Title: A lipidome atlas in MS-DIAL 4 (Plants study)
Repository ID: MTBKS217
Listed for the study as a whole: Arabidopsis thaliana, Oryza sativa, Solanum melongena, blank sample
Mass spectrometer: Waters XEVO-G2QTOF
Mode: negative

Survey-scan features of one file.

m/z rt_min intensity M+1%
134.0386 3.08 3.1e2 -
693.4510 3.08 3.1e2 -
930.5817 3.08 2.5e2 -
672.4661 3.09 4.0e2 -
148.0525 3.09 2.7e2 -
415.3409 3.09 6.2e2 -
695.4652 3.09 4.6e2 -
933.5870 3.09 2.6e2 -
824.5336 3.10 5.2e2 -
975.5825 3.10 3.9e2 -
947.4455 3.10 3.5e2 -
991.5747 3.11 4.6e2 65
927.5490 3.11 3.6e2 -
908.5899 3.12 6.1e2 26
255.8211 3.12 5.0e2 -
916.4957 3.12 3.4e2 -
959.4839 3.12 3.2e2 -
942.4884 3.12 2.5e2 -
110.0366 3.13 4.0e2 -
942.4675 3.13 2.8e2 -
976.5775 3.13 2.4e2 -
371.3174 3.14 6.4e2 -
884.5747 3.14 5.2e2 -
353.0858 3.14 3.8e2 -
840.4842 3.14 4.9e2 -
431.3406 3.14 3.7e2 -
200.8557 3.15 4.8e2 -
144.8812 3.15 4.7e2 -
838.5461 3.15 4.6e2 -
221.8418 3.15 4.6e2 -
824.5495 3.15 4.4e2 -
671.4690 3.15 4.3e2 -
967.5061 3.15 3.9e2 -
127.0507 3.15 3.2e2 -
828.5173 3.16 6.1e2 64
829.5031 3.16 6.0e2 -
255.8238 3.16 5.5e2 -
826.5011 3.16 5.2e2 -
853.5285 3.17 7.8e2 -
585.3693 3.17 5.8e2 -
838.5281 3.17 4.8e2 -
852.5120 3.17 4.0e2 -
770.4898 3.17 3.5e2 -
322.7130 3.17 3.0e2 -
968.5232 3.17 2.7e2 -
825.5017 3.19 5.4e2 -
827.4824 3.19 8.0e2 63
874.5684 3.19 2.6e2 -
669.4523 3.19 2.4e2 -
142.8824 3.19 2.4e2 -
922.6055 3.20 7.8e2 -
1193.8461 3.20 7.0e2 -
637.4118 3.20 5.1e2 -
633.4380 3.20 4.1e2 -
697.4645 3.20 3.2e2 -
917.5105 3.20 2.7e2 -
960.6308 3.21 4.5e2 -
124.0508 3.21 4.5e2 -
951.5298 3.22 3.5e2 -
351.0728 3.22 2.5e2 -
136.0519 3.23 3.9e2 -
107.0236 3.23 3.0e2 -
148.0512 3.23 2.8e2 -
199.8034 3.24 5.6e2 -
219.8466 3.24 3.8e2 -
134.8948 3.24 2.5e2 -
134.0384 3.25 2.4e2 -
872.5719 3.27 7.0e2 -
219.8417 3.27 4.5e2 -
415.3442 3.27 3.0e2 -
624.4162 3.30 3.4e2 -
1023.5414 3.32 3.7e2 -
1025.4816 3.33 5.8e2 -
860.5715 3.33 5.6e2 -
795.4983 3.33 4.5e2 -
820.5605 3.33 3.9e2 -
636.4077 3.35 7.8e2 -
696.4649 3.35 3.2e2 -
912.5944 3.35 3.0e2 -
124.0538 3.36 4.4e2 -
826.5688 3.36 3.0e2 -
455.3469 3.36 2.9e2 -
187.9429 3.36 2.8e2 -
257.8192 3.37 5.5e2 -
759.4752 3.37 5.2e2 -
123.0569 3.37 3.6e2 -
867.5136 3.38 5.4e2 -
830.5080 3.38 4.9e2 -
106.0402 3.38 4.4e2 -
669.4608 3.38 4.1e2 -
412.1950 3.38 6.6e2 -
669.4482 3.38 4.7e2 -
200.8579 3.38 3.2e2 -
384.1959 3.38 2.7e2 -
219.8456 3.38 5.7e2 -
633.4359 3.38 5.5e2 43
671.4708 3.38 5.2e2 -
255.8228 3.38 4.8e2 -
199.8051 3.38 3.8e2 -
706.4483 3.38 3.4e2 -
980.5532 3.38 2.4e2 -
1133.5935 3.39 4.4e2 -
837.4267 3.39 3.1e2 -
886.5775 3.39 7.1e2 -
795.4840 3.39 6.0e2 -
1135.6111 3.39 4.8e2 -
383.1861 3.39 4.7e2 -
826.5482 3.39 4.6e2 -
142.8804 3.39 4.1e2 -
707.4506 3.39 3.7e2 -
320.7150 3.39 2.6e2 -
891.4564 3.40 7.2e2 -
124.0506 3.40 7.0e2 -
159.9761 3.40 7.0e2 -
144.9222 3.40 4.7e2 -
195.8119 3.40 4.2e2 -
127.0527 3.40 2.4e2 -
957.5402 3.41 6.7e2 75
930.5677 3.41 3.5e2 -
908.4879 3.42 5.2e2 -
635.4424 3.42 4.6e2 -
715.4540 3.46 6.4e2 -
837.4804 3.52 4.8e2 -
1049.5652 3.52 3.3e2 -
780.4766 3.52 2.5e2 -
1576.9950 3.65 4.1e2 -
148.0532 3.65 3.9e2 -
485.2851 3.65 3.8e2 -
780.5065 3.71 6.8e2 -
855.5255 3.71 4.7e2 -
446.3791 3.79 5.4e2 -
873.5242 3.83 6.7e2 -
1484.0088 3.87 7.9e2 -
1571.0522 3.87 5.9e2 -
848.5251 3.87 3.8e2 -
847.5363 3.90 4.9e2 -
767.5451 3.93 4.9e2 -
1578.0968 3.96 4.6e2 -
784.5132 4.00 3.3e2 -
1407.9945 4.03 6.4e2 -
123.0554 4.03 3.7e2 -
776.5415 4.06 7.7e2 -
750.5376 4.06 3.8e2 -
106.0408 4.06 3.3e2 -
485.2800 4.06 2.9e2 -
852.5777 4.10 5.5e2 -
810.5471 4.10 5.2e2 -
841.5676 4.10 5.1e2 -
864.5547 4.10 3.6e2 -
699.5031 4.14 5.6e2 -
793.5381 4.14 3.5e2 -
819.5440 4.17 4.3e2 43
870.5514 4.17 3.2e2 -
1587.1150 4.19 7.2e2 -
789.5178 4.19 6.6e2 -
871.5565 4.19 6.6e2 -
661.4829 4.19 5.6e2 -
124.0525 4.19 3.6e2 -
1496.0592 4.22 5.0e2 -
951.4963 4.24 2.6e2 -
786.5210 4.28 4.5e2 -
891.5555 4.28 3.2e2 -
1005.6352 4.28 3.1e2 -
150.0695 4.31 3.3e2 -
967.5069 4.32 6.9e2 -
801.5339 4.32 5.9e2 -
880.5475 4.32 2.7e2 -
981.6206 4.35 3.2e2 -
1588.1296 4.35 2.7e2 -
984.5075 4.35 2.7e2 -
743.5222 4.37 3.7e2 -
746.5745 4.37 3.4e2 -
845.5769 4.37 3.0e2 -
1526.1098 4.37 2.9e2 -
918.5557 4.39 3.3e2 90
873.5836 4.41 6.5e2 -
872.5716 4.41 6.5e2 -
754.5373 4.41 3.0e2 -
148.0529 4.41 2.5e2 -
795.5453 4.43 7.7e2 70
794.5490 4.43 7.2e2 -
124.0523 4.43 3.0e2 -
1469.0721 4.43 2.8e2 -
1555.1240 4.44 7.0e2 -
123.0569 4.45 5.0e2 -
1003.6458 4.45 3.4e2 -
1019.5098 4.51 7.5e2 57
975.5164 4.51 5.2e2 -
940.5581 4.55 5.8e2 -
997.5276 4.55 5.4e2 -
739.5308 4.55 3.7e2 -
842.5637 4.57 6.6e2 -
137.0084 4.57 2.8e2 -
946.6732 4.59 4.1e2 -
882.5524 4.59 3.9e2 -
120.0536 4.59 2.6e2 -
843.5701 4.60 6.0e2 -
659.4902 4.60 3.1e2 -
828.5780 4.62 7.2e2 -
1523.1166 4.62 5.9e2 132
775.5646 4.62 5.3e2 -
922.6394 4.62 4.8e2 -
800.5446 4.62 3.7e2 -
150.0669 4.62 3.1e2 -
776.5458 4.62 3.0e2 -
810.5314 4.64 6.4e2 -
939.5240 4.64 6.4e2 -
842.4700 4.64 5.0e2 73
870.5978 4.64 2.6e2 -
812.5435 4.66 5.7e2 -
898.5785 4.66 4.5e2 -
811.5193 4.66 3.4e2 -
698.5051 4.66 3.2e2 -
1512.0949 4.68 4.1e2 97
148.0529 4.68 3.7e2 -
955.6180 4.68 3.6e2 -
1004.6675 4.68 3.0e2 -
827.5631 4.69 4.1e2 -
142.8820 4.69 3.4e2 -
584.5238 4.69 2.7e2 -
903.5109 4.69 2.5e2 -
1526.1238 4.69 2.4e2 -
829.5797 4.70 6.1e2 -
854.5592 4.70 5.2e2 -
716.5372 4.70 3.9e2 -
598.5196 4.70 3.6e2 -
847.5754 4.70 3.6e2 -
1500.1239 4.70 2.8e2 -
1011.5232 4.71 5.8e2 -
855.5434 4.71 4.5e2 -
697.4882 4.71 4.3e2 -
669.4497 4.72 3.5e2 -
982.6204 4.73 3.8e2 -
798.6183 4.73 2.8e2 -
967.5131 4.75 7.4e2 -
695.4789 4.75 7.3e2 -
870.6232 4.75 6.1e2 38
846.5944 4.75 5.1e2 -
995.5268 4.75 3.1e2 -
715.5330 4.75 2.4e2 -
806.5901 4.76 7.9e2 56
1003.4892 4.76 6.5e2 -
671.4768 4.76 5.9e2 -
944.5053 4.76 4.6e2 -
757.5624 4.76 4.5e2 -
1017.5370 4.76 2.4e2 -
991.5344 4.77 6.9e2 87
888.5939 4.77 3.0e2 -
199.8057 4.78 2.8e2 -
485.2844 4.79 3.7e2 -
873.5988 4.79 3.2e2 -
148.0518 4.79 2.5e2 -
782.5794 4.81 5.7e2 -
1557.1804 4.81 2.8e2 -
884.5738 4.82 5.7e2 -
816.5789 4.84 6.7e2 -
841.5988 4.84 5.4e2 -
885.5613 4.84 4.9e2 -
870.6114 4.84 4.8e2 -
672.4780 4.84 3.5e2 -
150.0657 4.84 3.3e2 -
914.6040 4.84 3.1e2 -
913.6316 4.86 6.7e2 -
835.6163 4.86 5.0e2 -
849.6010 4.86 4.8e2 -
871.5938 4.88 3.3e2 -
880.5484 4.88 2.4e2 -
895.5896 4.90 4.7e2 -
947.5951 4.90 4.0e2 -
245.9478 4.90 3.8e2 -
901.6003 4.90 3.7e2 -
695.4646 4.92 5.8e2 -
823.5873 4.92 4.3e2 -
854.6043 4.92 6.5e2 43
678.4950 4.92 4.0e2 -
137.0088 4.92 4.0e2 -
136.0523 4.92 3.9e2 -
159.9780 4.92 3.2e2 -
807.5747 4.92 2.6e2 -
840.5893 4.93 5.5e2 -
1112.5001 4.93 4.6e2 -
900.5956 4.93 4.5e2 -
812.5476 4.93 4.2e2 -
825.6106 4.93 3.2e2 -
948.6010 4.93 3.0e2 -
1131.6614 4.93 2.5e2 -
120.0558 4.93 2.4e2 -
987.4933 4.95 6.6e2 -
926.4922 4.95 4.1e2 -
669.4504 4.95 3.8e2 -
255.8204 4.95 3.1e2 -
974.5441 4.96 7.4e2 -
451.3557 4.96 5.0e2 -
101.9339 4.96 4.8e2 -
197.8104 4.96 4.2e2 -
949.5290 4.96 4.1e2 -
928.4934 4.96 3.7e2 -
804.5699 4.96 4.0e2 -
950.5461 4.96 4.0e2 -
884.6433 4.96 3.5e2 -
973.5537 4.96 3.1e2 -
828.5697 4.97 5.1e2 -
702.5788 4.97 4.6e2 -
231.9306 4.97 4.2e2 -
123.0576 4.97 3.7e2 -
219.8445 4.97 2.9e2 -
871.6147 4.97 2.7e2 -
926.6176 4.99 7.0e2 58
841.5890 4.99 6.9e2 -
768.5495 4.99 5.8e2 76
816.5625 4.99 5.3e2 -
124.0512 4.99 5.0e2 -
797.6153 4.99 4.8e2 -
701.5651 4.99 4.5e2 -
826.5736 4.99 4.3e2 -
195.8117 4.99 3.4e2 -
106.0412 4.99 2.8e2 -
1013.5391 4.99 2.6e2 -
1111.4913 4.99 2.6e2 -
951.5212 5.00 7.5e2 -
848.5991 5.00 7.4e2 -
911.5889 5.00 4.7e2 -
901.6315 5.00 2.4e2 -
910.6238 5.01 5.4e2 -
783.5748 5.01 3.6e2 -
894.5973 5.01 3.1e2 -
125.0363 5.01 2.8e2 -
986.5363 5.01 2.7e2 -
156.9790 5.01 2.6e2 -
101.9350 5.03 3.3e2 -
671.4663 5.04 6.8e2 -
144.9234 5.05 4.5e2 -
834.5973 5.06 7.4e2 -
136.0494 5.06 2.9e2 -
485.2873 5.06 2.6e2 -
869.5446 5.07 5.2e2 -
142.8838 5.07 4.4e2 -
957.5355 5.07 4.3e2 -
1584.1942 5.07 3.3e2 -
1600.2389 5.07 6.0e2 -
828.5816 5.08 5.6e2 -
803.5711 5.08 5.5e2 77
123.0180 5.08 4.5e2 -
1011.5435 5.08 4.0e2 -
1585.2171 5.08 3.6e2 -
984.5307 5.08 2.7e2 -
1043.6869 5.09 4.1e2 -
159.9778 5.09 3.8e2 -
841.5951 5.09 3.2e2 -
927.6381 5.09 3.0e2 -
121.0437 5.09 2.8e2 -
134.8947 5.09 2.6e2 -
231.9350 5.09 2.6e2 -
982.5350 5.10 5.7e2 -
944.4988 5.10 3.3e2 -
973.5197 5.10 2.9e2 -
1067.4889 5.11 4.0e2 -
968.5637 5.12 3.3e2 -
822.5707 5.13 4.3e2 -
106.0371 5.13 4.1e2 -
695.4694 5.14 7.3e2 -
669.4516 5.14 4.0e2 -
849.6140 5.14 3.6e2 -
144.9277 5.14 3.4e2 -
816.5773 5.14 3.1e2 -
988.5071 5.14 4.8e2 -
973.5407 5.14 4.2e2 -
1068.5180 5.14 3.9e2 -
150.0655 5.14 3.3e2 -
195.8083 5.14 3.0e2 -
855.6109 5.14 2.9e2 -
123.0544 5.14 2.9e2 -
110.0387 5.14 2.9e2 -
671.4629 5.15 6.4e2 -
952.5181 5.15 5.4e2 -
693.4496 5.15 5.1e2 -
144.8809 5.15 3.6e2 -
1112.5096 5.15 3.0e2 -
672.4828 5.15 2.8e2 -
959.4966 5.15 7.4e2 -
986.5210 5.15 7.4e2 -
944.5777 5.15 5.4e2 -
1021.4940 5.15 4.6e2 -
961.5049 5.15 4.5e2 -
881.5713 5.15 4.4e2 -
1014.5163 5.15 3.9e2 -
897.5906 5.15 3.1e2 -
1037.5273 5.15 6.0e2 87
159.9753 5.15 5.7e2 -
944.5969 5.15 5.6e2 -
872.6406 5.15 4.3e2 -
1012.5639 5.15 3.9e2 -
1009.5255 5.15 3.2e2 -
144.9226 5.16 4.5e2 -
124.0509 5.16 3.1e2 -
127.0494 5.16 2.8e2 -
844.6019 5.17 6.1e2 -
1012.5388 5.17 4.0e2 -
694.4496 5.17 3.9e2 -
102.9309 5.17 2.8e2 -
